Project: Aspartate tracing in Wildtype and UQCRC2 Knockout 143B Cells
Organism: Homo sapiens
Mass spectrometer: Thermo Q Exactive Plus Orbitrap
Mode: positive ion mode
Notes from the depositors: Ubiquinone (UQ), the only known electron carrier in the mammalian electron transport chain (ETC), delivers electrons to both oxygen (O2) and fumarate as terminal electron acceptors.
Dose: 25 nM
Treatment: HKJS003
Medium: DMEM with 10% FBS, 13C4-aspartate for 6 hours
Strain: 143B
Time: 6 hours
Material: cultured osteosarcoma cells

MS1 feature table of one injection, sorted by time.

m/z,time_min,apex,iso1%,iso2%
230.248,3.57,5.8e4,-,-
440.357,3.57,3.0e4,-,-
170.071,3.59,6.3e4,-,-
228.268,3.59,5.5e4,-,-
536.164,3.59,5.4e4,-,-
99.092,3.59,3.9e4,-,-
271.226,3.59,3.8e4,-,-
458.383,3.59,3.4e4,-,-
366.210,3.59,2.9e4,-,-
134.081,3.62,8.0e4,-,-
470.419,3.62,3.8e4,-,-
264.195,3.62,3.3e4,-,-
611.183,3.64,4.0e4,-,-
296.170,3.64,2.7e4,-,-
183.070,3.67,2.9e4,-,-
172.088,3.69,3.9e4,-,-
165.102,3.69,3.7e4,-,-
129.070,3.69,3.6e4,-,-
476.306,3.72,3.8e4,-,-
115.112,3.72,3.4e4,-,-
274.054,3.74,4.9e4,-,-
251.185,3.74,3.9e4,-,-
332.185,3.74,3.6e4,-,-
170.074,3.76,1.2e5,-,-
170.089,3.76,1.1e5,-,-
87.100,3.76,5.3e4,-,-
159.157,3.76,4.8e4,-,-
358.233,3.76,4.5e4,-,-
158.081,3.76,4.3e4,-,-
195.081,3.76,4.0e4,-,-
219.174,3.76,3.7e4,-,-
184.133,3.76,3.4e4,-,-
338.341,3.76,3.3e4,-,-
267.143,3.76,3.3e4,-,-
206.154,3.76,3.2e4,-,-
213.138,3.79,2.7e5,-,-
124.076,3.79,2.6e5,-,-
170.165,3.79,1.6e5,-,-
245.164,3.79,9.1e4,-,-
290.074,3.79,6.4e4,-,-
